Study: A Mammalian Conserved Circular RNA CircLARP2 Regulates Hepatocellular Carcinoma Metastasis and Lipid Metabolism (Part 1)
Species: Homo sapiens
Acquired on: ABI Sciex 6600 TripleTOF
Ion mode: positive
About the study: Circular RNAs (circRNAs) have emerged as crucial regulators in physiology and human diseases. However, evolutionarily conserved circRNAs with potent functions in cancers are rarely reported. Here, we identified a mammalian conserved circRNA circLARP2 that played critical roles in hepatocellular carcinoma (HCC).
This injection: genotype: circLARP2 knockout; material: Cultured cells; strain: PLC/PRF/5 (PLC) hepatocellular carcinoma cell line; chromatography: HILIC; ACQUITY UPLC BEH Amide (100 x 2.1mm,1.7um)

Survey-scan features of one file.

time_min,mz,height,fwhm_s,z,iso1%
12.38,954.722,6.3e6,11,1,62
12.38,648.626,3.6e6,7,1,59
12.38,792.670,3.1e6,7,1,64
12.39,854.661,1.7e7,12,1,59
12.39,644.560,7.6e6,7,1,52
12.39,612.606,5.7e6,7,1,57
12.39,646.611,5.3e6,7,1,52
12.39,1179.843,4.4e6,8,1,70
12.39,672.590,3.6e6,6,1,49
12.39,653.548,3.4e6,11,-,-
12.39,1152.811,2.7e6,7,-,-
12.39,518.528,2.5e6,4,-,-
12.39,311.236,2.4e6,11,-,-
12.40,1548.266,8.7e6,9,1,145
12.40,973.736,3.6e6,14,-,-
12.40,665.585,3.6e6,8,-,-
12.40,788.670,3.4e6,8,-,-
12.40,1572.264,3.3e6,8,1,120
12.40,1470.938,3.2e6,6,1,54
12.40,1524.254,2.8e6,10,-,-
12.40,1580.228,2.2e6,9,1,69
12.40,629.541,2.0e6,12,-,-
12.40,1570.237,1.9e6,9,-,-
12.42,812.648,6.7e6,9,-,-
12.43,631.565,2.8e7,7,1,47
12.44,604.601,1.7e7,6,1,47
12.44,794.565,6.5e6,8,1,55
12.44,876.683,5.8e6,12,1,59
12.44,686.570,4.0e6,7,1,40
12.44,691.525,3.0e6,6,1,66
12.44,928.706,2.8e6,9,1,51
12.44,737.544,2.8e6,9,1,58
12.44,586.591,2.6e6,3,-,-
12.44,1153.825,2.6e6,6,1,64
12.44,1146.725,2.6e6,5,-,-
12.44,1339.877,2.5e6,6,1,64
12.44,675.531,2.0e6,10,-,-
12.45,1090.759,1.5e7,7,1,51
12.45,872.648,1.2e7,6,1,49
12.45,846.633,8.9e6,9,1,51
12.45,812.588,8.5e6,7,1,41
12.45,860.650,8.1e6,7,1,51
12.45,649.539,4.8e6,5,1,60
12.45,821.617,4.4e6,13,-,-
12.45,620.596,3.9e6,9,1,45
12.45,1361.863,3.2e6,7,1,88
12.45,341.304,2.8e6,15,-,-
12.45,864.605,2.0e6,5,1,59
12.49,588.570,3.0e6,7,-,-
12.49,938.658,2.3e6,6,-,-
12.51,760.620,1.4e7,13,1,43
12.51,562.555,1.0e7,7,1,37
12.51,602.547,4.3e6,6,-,-
12.51,810.596,3.5e6,22,-,-
12.51,942.692,3.2e6,8,1,64
12.51,580.565,2.9e6,7,1,42
12.51,1335.847,2.0e6,6,1,102
12.51,868.670,1.8e6,11,-,-
12.52,782.565,4.7e6,15,1,55
12.53,1504.202,2.9e6,10,1,100
12.54,787.638,9.3e6,12,-,-
12.54,890.661,7.9e6,7,1,57
12.54,794.641,6.9e6,8,1,47
12.54,726.539,5.4e6,7,1,42
12.54,367.320,5.1e6,8,1,33
12.54,563.537,4.8e6,7,1,34
12.54,364.260,3.9e6,7,-,-
12.54,1373.862,2.9e6,5,1,75
12.54,1434.123,2.5e6,6,1,88
12.54,490.328,2.3e6,7,-,-
12.54,616.573,1.9e6,8,-,-
12.56,778.653,1.4e7,6,1,48
12.56,622.612,1.2e7,8,1,49
12.56,796.664,7.9e6,6,1,65
12.56,619.564,6.3e6,8,-,-
12.56,616.601,5.7e6,6,1,51
12.56,820.655,4.2e6,10,-,-
12.56,778.571,3.8e6,8,1,68
12.56,838.606,3.3e6,4,1,63
12.56,768.523,2.3e6,7,1,44
12.56,1600.296,2.0e6,7,1,84
12.57,674.628,8.9e6,6,1,41
12.57,611.560,8.6e6,6,1,41
12.58,752.555,2.7e7,9,1,46
12.58,666.638,8.8e6,6,1,44
12.58,828.686,8.1e6,7,1,54
12.58,1530.219,4.9e6,7,1,103
12.58,568.565,4.3e6,7,1,56
12.58,667.526,3.0e6,8,-,-
12.58,1482.120,2.4e6,7,1,102
12.59,651.552,2.6e7,6,1,37
12.59,798.598,7.4e6,7,1,49
12.59,646.596,2.4e6,6,-,-
12.59,810.680,2.4e6,6,-,-
12.59,480.513,2.1e6,5,-,-
12.59,632.596,2.1e6,7,-,-
12.60,1460.139,1.8e7,6,1,90
12.60,614.586,7.2e6,6,1,39
12.60,1227.896,4.9e6,3,1,96
12.60,1347.847,3.7e6,5,1,81
12.60,294.315,3.7e6,6,-,-
12.60,1486.155,3.3e6,7,1,97
12.60,620.569,2.3e6,6,-,-
12.60,654.578,2.3e6,5,1,59
12.60,793.635,1.9e6,7,-,-
12.61,758.220,2.2e7,7,1,77
12.61,625.442,2.2e7,3,1,41
12.61,648.518,2.0e7,5,1,42
12.61,339.289,1.6e7,9,1,18
12.61,392.291,1.5e7,8,1,30
12.61,462.297,5.9e6,7,1,28
12.61,944.709,5.5e6,7,1,42
12.61,752.637,4.5e6,6,1,52
12.61,1010.688,3.9e6,3,1,61
12.61,641.416,3.8e6,4,1,36
12.61,1325.865,3.6e6,7,1,84
12.61,657.580,3.2e6,6,-,-
12.61,640.622,3.1e6,6,-,-
12.61,677.568,2.9e6,4,1,48
12.61,274.273,2.5e6,50,-,-
12.61,361.273,2.0e6,5,-,-
12.61,365.195,1.9e6,4,-,-
12.62,603.461,3.1e7,6,1,40
12.62,862.666,9.7e6,7,1,53
12.62,1017.791,3.9e6,4,1,58
12.64,786.636,2.4e7,23,-,-
12.64,780.588,1.8e7,7,1,57
12.64,1702.301,5.3e6,4,1,107
12.64,591.495,3.8e6,5,1,45
12.64,1566.235,3.4e6,3,-,-
12.64,776.672,2.8e6,3,-,-
12.64,393.226,2.8e6,5,-,-
12.64,770.648,2.7e6,5,1,59
12.65,1543.248,1.7e7,5,1,101
12.65,648.627,7.9e6,7,1,47
12.65,789.658,3.8e6,6,-,-
12.66,612.607,8.4e6,7,1,49
12.66,1613.329,7.7e6,5,1,121
12.66,812.612,3.0e6,22,-,-
12.68,795.672,1.9e7,9,1,61
12.68,264.268,1.8e7,8,1,18
12.68,851.635,1.0e7,13,-,-
12.68,706.574,8.0e6,7,-,-
12.68,1638.848,6.1e6,8,-,-
12.68,1587.311,3.7e6,7,1,110
12.68,1637.847,2.9e6,8,-,-
12.68,565.555,2.6e6,7,-,-
12.69,217.943,2.1e6,6,-,-
12.70,1655.338,1.0e7,8,1,125
12.70,551.502,6.6e6,9,1,49
12.70,833.158,3.1e6,6,2,95
12.71,928.706,2.5e7,8,1,64
12.71,1648.342,6.3e6,7,1,95
12.71,1638.346,5.8e6,6,-,-
12.71,797.677,5.2e6,8,-,-
12.71,226.119,3.8e6,9,-,-
12.71,203.547,2.2e6,6,-,-
12.74,1569.264,5.7e6,7,1,81
12.74,968.698,4.6e6,10,-,-
12.74,586.591,3.4e6,9,-,-
12.76,1630.326,1.6e7,10,1,61
12.76,734.597,2.3e6,11,-,-
12.77,615.569,7.7e6,7,1,50
12.78,1574.330,1.7e7,5,1,96
12.78,769.656,9.2e6,6,1,48
12.78,1604.310,7.6e6,8,1,100
12.78,1136.800,4.6e6,5,1,59
12.78,1622.316,4.5e6,7,1,76
12.78,393.335,4.2e6,8,-,-
12.78,364.260,3.2e6,10,-,-
12.78,1658.306,2.7e6,7,-,-
12.78,217.945,2.7e6,5,-,-
12.80,782.604,1.9e7,6,1,46
12.80,629.548,2.7e6,13,-,-
12.80,854.600,2.6e6,11,-,-
12.80,863.672,2.4e6,5,-,-
12.80,751.578,2.3e6,6,-,-
12.81,838.628,2.9e7,10,-,-
12.81,313.273,2.2e7,8,1,17
12.81,892.676,2.2e7,9,1,51
12.81,612.555,2.1e7,6,1,53
12.81,733.590,9.9e6,7,-,-
12.81,825.618,8.2e6,8,1,48
12.81,718.571,7.1e6,14,1,44
12.81,851.676,7.1e6,9,-,-
12.81,591.569,6.8e6,9,1,42
12.81,918.692,6.8e6,9,1,80
12.81,662.570,5.4e6,8,1,53
12.81,341.304,4.9e6,6,-,-
12.81,778.569,3.2e6,9,-,-
12.81,1405.170,2.8e6,9,-,-
12.81,872.636,2.5e6,6,-,-
12.81,611.560,2.4e6,4,-,-
12.81,1597.300,2.4e6,5,-,-
12.81,661.611,2.4e6,10,-,-
12.81,1229.494,2.2e6,11,-,-
12.81,1111.786,2.2e6,4,-,-
12.82,840.702,1.8e7,11,1,29
12.82,633.484,4.9e6,6,1,38
12.82,1212.030,2.6e6,4,-,-
12.83,750.576,3.6e6,9,-,-
12.83,1431.188,3.2e6,7,-,-
12.83,667.526,2.8e6,6,-,-
12.85,651.553,3.3e6,5,-,-
12.85,311.257,2.6e6,5,-,-
12.85,367.320,2.3e6,4,-,-
12.85,338.341,2.2e6,6,-,-
12.86,621.544,3.6e6,7,-,-
12.86,575.500,2.8e6,13,-,-
12.87,839.631,1.4e7,9,-,-
12.87,659.500,9.6e6,6,1,41
12.87,994.714,5.9e6,6,1,70
12.87,1163.812,4.3e6,8,1,73
12.87,861.682,4.3e6,9,-,-
12.87,1185.793,3.7e6,6,1,98
12.87,1238.047,3.5e6,5,1,81
12.87,768.586,3.5e6,16,-,-
12.87,666.601,2.8e6,4,1,63
12.88,864.643,2.7e7,13,1,58
12.88,820.656,1.1e7,11,1,42
12.88,796.618,4.7e6,11,-,-
12.88,822.632,3.6e6,13,1,61
12.88,720.588,3.1e6,35,-,-
12.88,1264.062,2.5e6,6,1,83
12.88,799.670,2.0e6,8,-,-
12.88,1430.186,2.0e6,12,-,-
12.88,632.596,1.9e6,5,-,-
12.90,890.659,1.7e7,9,1,51
12.90,1148.801,2.8e6,8,1,55
12.90,553.574,2.5e6,6,-,-
12.90,1170.782,2.4e6,4,-,-
12.90,582.581,1.9e6,6,-,-
12.93,744.588,1.4e7,23,-,-
12.93,812.652,1.2e7,18,-,-
12.93,784.616,4.7e6,11,1,36
12.93,828.674,4.3e6,7,-,-
12.93,552.570,4.1e6,6,-,-
12.93,1242.504,3.8e6,5,2,84
12.93,1456.202,3.4e6,6,1,100
12.93,734.564,2.5e6,9,-,-
12.93,780.587,2.4e6,7,-,-
12.94,851.635,1.6e7,7,1,57
12.94,1122.785,1.2e7,7,1,63
12.94,758.603,1.1e7,7,1,47
12.94,1626.362,8.6e6,6,1,92
12.94,789.618,8.2e6,29,-,-
12.94,776.592,6.5e6,8,1,49
12.94,782.565,4.4e6,16,1,51
12.94,1104.775,4.1e6,6,1,64
12.94,900.682,3.9e6,6,1,64
12.94,903.651,3.8e6,9,1,60
12.94,880.618,3.8e6,8,-,-
12.94,617.586,3.6e6,6,1,36
12.94,846.624,3.3e6,21,-,-
12.94,897.640,3.1e6,9,1,48
12.94,1648.342,2.9e6,5,1,93
12.94,771.638,2.8e6,7,-,-
12.94,808.580,2.4e6,14,1,52
12.94,769.590,2.3e6,8,-,-
12.94,766.571,2.3e6,15,1,47
12.94,759.571,2.3e6,10,-,-
12.94,797.622,2.3e6,14,-,-
12.95,618.617,5.1e6,7,1,40
12.98,1144.767,8.6e6,6,1,68
12.98,810.594,2.0e6,9,-,-
12.99,874.667,2.2e7,10,1,61
12.99,806.604,2.1e6,8,1,65
12.99,677.543,2.0e6,7,1,53
13.01,896.648,3.0e6,8,-,-
13.01,865.687,2.7e6,12,-,-
13.01,748.582,2.2e6,8,-,-
13.01,797.584,2.0e6,7,-,-
13.02,996.730,8.7e6,5,1,62
13.02,634.612,8.3e6,7,1,51
13.02,669.542,5.3e6,8,1,46
13.02,658.552,2.8e6,6,1,46
13.03,1518.935,2.1e6,6,1,79
13.03,655.565,2.1e6,11,-,-
13.04,620.596,2.9e7,6,1,43
13.04,974.748,9.8e6,8,1,58
13.04,584.575,7.7e6,6,1,49
13.04,520.508,2.8e6,13,-,-
13.04,601.516,2.7e6,15,-,-
13.06,594.581,2.4e7,6,1,41
13.06,894.693,1.2e7,19,1,53
13.06,824.651,1.0e7,6,1,43
13.06,650.643,8.0e6,7,1,42
13.06,558.560,7.4e6,7,1,44
13.06,732.552,6.5e6,64,1,56
13.06,236.237,5.0e6,8,1,19
13.06,804.646,4.9e6,10,1,67
13.06,1496.954,4.6e6,7,1,79
13.06,970.713,4.4e6,6,1,50
13.06,796.580,3.8e6,8,-,-
13.06,1236.153,3.7e6,4,1,68
13.06,677.571,3.0e6,5,1,49
13.06,466.498,2.9e6,6,1,40
13.06,632.534,2.7e6,5,-,-
13.06,608.596,2.7e6,4,-,-
13.06,665.656,1.9e6,5,-,-
13.06,894.634,1.9e6,7,1,67
13.07,616.563,2.2e7,6,1,51
13.07,800.614,1.9e7,17,1,46
13.07,848.636,1.8e7,6,1,49
13.07,1642.336,1.7e7,4,1,97
13.07,788.613,1.5e7,36,-,-
13.07,855.738,1.1e7,7,1,64
13.07,633.580,1.1e7,11,1,45
13.07,787.605,7.6e6,27,-,-
13.07,745.591,5.8e6,23,-,-
13.07,1426.235,4.9e6,4,1,84
13.07,864.683,4.4e6,12,-,-
13.07,282.279,3.7e6,14,1,25
13.07,1387.878,3.6e6,7,1,73
13.07,1365.894,3.3e6,8,1,92
13.07,709.611,3.1e6,7,1,52
13.07,600.607,2.3e6,7,1,43
13.07,1210.136,1.9e6,4,1,91
13.07,854.719,1.9e6,4,-,-
13.08,612.606,1.8e7,7,1,52
13.08,648.626,1.4e7,8,1,45
13.08,948.732,9.1e6,5,1,57
13.08,659.596,7.1e6,17,1,51
13.08,624.628,6.9e6,5,1,41
13.09,1620.348,3.0e6,4,1,117
13.10,782.604,8.4e6,9,1,52
13.10,1616.321,7.0e6,6,1,110
13.10,1478.268,4.2e6,6,-,-
13.10,1262.168,3.0e6,16,1,92
13.12,902.698,7.1e6,9,1,67
13.12,814.629,3.4e6,53,-,-
13.14,586.591,1.0e7,7,1,41
13.14,506.471,8.3e6,6,1,44
13.14,1136.801,7.6e6,6,1,52
13.14,1356.906,4.1e6,7,1,70
13.14,1479.272,4.1e6,6,1,59
13.14,691.671,3.5e6,7,-,-
13.14,623.615,3.2e6,6,-,-
13.14,918.693,2.8e6,11,-,-
13.14,598.591,2.7e6,6,1,46
13.14,830.726,2.0e6,3,-,-
13.15,610.591,1.6e7,6,1,52
13.15,824.614,1.0e7,7,1,53
13.15,1314.199,8.2e6,5,1,111
13.15,1452.252,7.9e6,5,1,85
13.15,1590.306,6.0e6,5,1,120
13.15,1321.870,5.4e6,7,1,81
13.15,1118.790,4.5e6,7,1,64
13.15,633.633,4.0e6,10,1,24
13.15,280.263,3.0e6,9,1,24
13.15,683.596,3.0e6,6,1,39
13.15,690.650,2.9e6,8,-,-
13.15,956.738,2.4e6,7,1,59
13.17,1622.345,4.0e6,5,1,54
13.18,838.683,2.2e7,11,-,-
13.18,262.252,1.9e7,8,1,17
13.18,622.611,6.9e6,8,-,-
13.18,986.749,5.7e6,6,1,62
13.18,823.628,5.2e6,6,-,-
13.18,826.627,4.7e6,10,1,25
13.18,1008.731,3.6e6,5,1,58
13.18,968.737,2.9e6,6,1,48
13.18,644.633,2.8e6,6,1,55
13.18,1377.836,2.6e6,7,1,70
13.18,840.686,2.0e6,5,-,-
13.19,1288.183,7.9e6,5,1,80
13.19,898.665,6.0e6,9,1,50
13.19,684.568,5.1e6,7,1,39
13.19,892.677,2.9e6,10,-,-
13.19,794.605,2.8e6,12,1,50
13.19,652.623,2.5e6,8,1,67
13.20,811.664,2.3e7,7,1,47
13.21,801.654,3.1e7,4,-,-
13.21,620.596,2.6e7,5,1,46
13.21,584.575,7.6e6,6,1,36
13.21,658.552,2.4e6,6,1,62
13.21,366.139,2.0e6,7,-,-
13.21,665.656,1.9e6,5,-,-
13.23,920.707,1.9e6,16,-,-
13.25,960.733,2.3e7,8,1,60
13.25,982.714,2.2e7,6,1,57
13.25,618.617,1.5e7,7,1,42
13.25,942.722,1.4e7,7,1,57
13.25,1014.740,3.0e6,7,1,60
13.26,846.672,2.9e7,9,1,58
13.26,1225.825,7.4e6,6,1,70
13.26,668.653,5.2e6,6,1,49
13.26,669.543,5.0e6,9,-,-
13.26,992.759,4.6e6,7,1,63
13.26,878.657,2.8e6,7,1,81
13.26,664.586,2.7e6,7,1,36
13.26,675.532,2.5e6,8,-,-
13.26,605.510,2.2e6,5,1,25
13.26,792.588,1.9e6,11,1,49
13.28,1203.834,3.1e6,11,1,76
13.29,830.662,2.0e7,23,1,56
13.29,822.633,1.9e7,9,-,-
13.29,770.604,1.1e7,7,1,58
13.29,882.693,5.2e6,13,1,70
13.29,841.717,3.2e6,7,1,51
